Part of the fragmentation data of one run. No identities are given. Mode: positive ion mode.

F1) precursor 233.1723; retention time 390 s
• 119.080|322
• 134.959|217
• 144.981|273
• 147.052|2747
• 161.079|921
• 163.103|616
• 175.039|952
• 177.059|4646
• 191.002|2300
• 201.123|301
• 202.998|402
• 204.047|212
• 204.996|4434
• 208.959|216
• 214.988|318
• 218.054|10000

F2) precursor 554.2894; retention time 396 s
• 233.011|1058
• 234.071|699
• 268.073|640
• 288.120|1044
• 304.903|713
• 420.676|7803
• 421.166|6226
• 422.197|810
• 425.975|682
• 431.056|840
• 432.956|679
• 449.126|894
• 474.073|912
• 475.006|1414
• 476.995|955
• 478.097|900
• 479.204|963
• 491.075|972
• 493.040|1907
• 494.106|825
• 502.933|1942
• 503.975|1432
• 506.998|1031
• 507.995|1443
• 517.995|1282
• 519.065|620
• 520.965|10000
• 521.986|1937
• 523.055|901
• 533.866|958
• 535.046|1815
• 535.980|3965
• 536.187|1071
• 537.028|9878
• 538.010|2207
• 539.013|3655

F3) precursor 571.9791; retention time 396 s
• 290.140|253
• 306.025|202
• 425.977|2661
• 427.017|1099
• 428.025|328
• 441.976|202
• 442.986|10000
• 443.981|3130
• 444.967|588
• 446.083|210
• 454.036|606
• 456.012|244
• 470.077|229
• 492.072|575
• 510.047|489
• 515.060|356
• 524.166|259
• 526.080|259
• 536.046|586
• 537.058|428
• 538.039|248
• 551.935|208
• 553.102|475
• 554.100|2749
• 555.014|909
• 556.051|681

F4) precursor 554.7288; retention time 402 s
• 304.887|388
• 305.958|373
• 406.065|670
• 417.100|614
• 427.126|587
• 428.106|376
• 429.144|1439
• 430.158|395
• 442.138|6558
• 443.160|1971
• 444.119|10000
• 445.082|667
• 457.112|1299
• 476.119|510
• 477.021|521
• 479.152|740
• 486.083|515
• 493.159|677
• 494.133|1384
• 495.108|1171
• 497.143|868
• 508.034|1274
• 509.088|537
• 510.139|992
• 511.045|1498
• 512.105|850
• 513.056|3271
• 514.030|708
• 519.102|403
• 521.074|711
• 526.060|531
• 535.146|785
• 536.108|1611
• 537.128|7344
• 538.078|6533
• 539.037|1896

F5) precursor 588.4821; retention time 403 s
• 320.073|3916
• 331.904|2603
• 332.951|1455
• 334.999|3337
• 337.098|1337
• 374.062|1951
• 414.057|10000
• 441.226|1268
• 442.159|1451
• 443.023|3445
• 446.874|1431
• 459.093|1289
• 461.007|6245
• 461.998|1504
• 464.113|1555
• 474.955|1385
• 503.234|1216
• 508.180|1300
• 513.113|1261
• 514.109|5127
• 515.128|1798
• 528.005|2413
• 529.120|3547
• 541.955|1298
• 543.182|2075
• 544.110|1202
• 552.115|2406
• 553.263|3518
• 554.091|3262
• 556.203|2620
• 557.103|1741
• 558.043|3535
• 569.185|4907
• 570.128|7944
• 571.120|3452
• 572.025|3679

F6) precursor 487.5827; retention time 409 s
• 251.046|362
• 313.139|507
• 331.165|328
• 341.180|253
• 353.210|319
• 357.194|489
• 359.092|203
• 363.100|381
• 371.092|431
• 381.136|330
• 399.151|229
• 411.215|327
• 427.205|666
• 429.227|252
• 433.231|392
• 451.223|1400
• 452.238|513
• 468.800|204
• 469.230|10000
• 470.207|2920
• 471.217|416

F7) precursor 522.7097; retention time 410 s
• 185.057|298
• 189.104|258
• 229.112|393
• 305.259|224
• 311.120|510
• 317.172|339
• 323.144|425
• 331.074|446
• 335.173|980
• 341.191|704
• 347.222|538
• 349.059|298
• 353.160|239
• 357.164|314
• 359.159|1070
• 361.155|391
• 363.176|229
• 367.150|284
• 371.213|332
• 377.157|759
• 381.164|567
• 389.224|410
• 391.192|335
• 399.167|505
• 417.177|418
• 427.264|346
• 447.208|227
• 451.219|570
• 469.204|1827
• 470.237|500
• 485.247|397
• 487.217|5254
• 488.214|1206
• 503.217|440
• 505.226|10000
• 506.276|1970

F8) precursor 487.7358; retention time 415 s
• 217.189|418
• 255.089|505
• 265.151|391
• 269.128|486
• 271.124|470
• 273.131|416
• 283.149|469
• 293.118|497
• 295.276|404
• 299.187|432
• 313.164|482
• 315.077|520
• 329.152|1365
• 330.191|443
• 331.117|507
• 343.078|717
• 357.124|800
• 360.211|415
• 363.099|812
• 369.178|463
• 375.231|461
• 381.149|641
• 383.206|454
• 417.175|689
• 427.208|552
• 428.254|419
• 433.185|630
• 435.226|1126
• 439.269|544
• 451.215|2227
• 452.181|714
• 453.235|1804
• 468.243|897
• 469.209|10000
• 470.182|3298
• 471.233|4404

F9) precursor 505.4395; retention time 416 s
• 211.119|333
• 233.052|493
• 239.158|379
• 251.021|1515
• 271.156|341
• 291.169|396
• 315.122|361
• 329.164|941
• 331.160|398
• 341.277|563
• 345.182|712
• 348.216|368
• 349.083|368
• 359.127|412
• 361.085|403
• 365.050|438
• 377.103|334
• 401.111|399
• 409.163|383
• 421.116|760
• 429.169|408
• 433.270|543
• 439.215|655
• 447.137|797
• 448.238|374
• 451.236|959
• 452.269|646
• 457.202|637
• 469.200|4329
• 470.256|1126
• 471.180|455
• 473.189|353
• 486.138|1825
• 487.223|10000
• 488.167|3230
• 489.221|2192

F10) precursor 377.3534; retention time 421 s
• 221.029|348
• 229.147|220
• 247.050|8809
• 247.888|589
• 248.123|781
• 264.273|322
• 265.026|10000
• 266.087|1205
• 326.084|271
• 329.178|273
• 333.040|6719
• 334.101|1948
• 336.397|338
• 359.157|883
• 360.253|469
• 360.902|409

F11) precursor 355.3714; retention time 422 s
• 113.090|4663
• 224.262|295
• 225.001|4319
• 226.063|542
• 242.927|1353
• 266.058|236
• 311.866|444
• 336.061|341
• 336.212|233
• 336.414|455
• 337.079|10000
• 338.060|1281

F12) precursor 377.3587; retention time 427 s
• 121.143|548
• 204.897|315
• 234.085|612
• 239.042|519
• 247.038|9556
• 248.106|1494
• 265.048|10000
• 266.071|1154
• 268.022|454
• 272.209|559
• 275.103|413
• 277.188|443
• 277.928|513
• 289.048|494
• 291.004|594
• 303.092|327
• 305.178|501
• 308.210|308
• 312.084|351
• 314.233|439
• 316.230|296
• 321.211|363
• 331.239|468
• 332.044|406
• 333.118|6904
• 334.092|1530
• 339.168|447
• 339.999|291
• 347.205|755
• 348.157|413
• 357.181|2266
• 357.899|560
• 358.129|2107
• 359.212|3518
• 360.121|676
• 361.113|617

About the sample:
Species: Fungi
Mass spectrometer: amaZon X
Preparation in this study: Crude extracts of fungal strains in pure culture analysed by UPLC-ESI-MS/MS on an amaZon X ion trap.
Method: UPLC-ESI-MS/MS, amaZon X
Material: crude extract of pure fungal culture
Setting: root endosphere isolate
Dataset: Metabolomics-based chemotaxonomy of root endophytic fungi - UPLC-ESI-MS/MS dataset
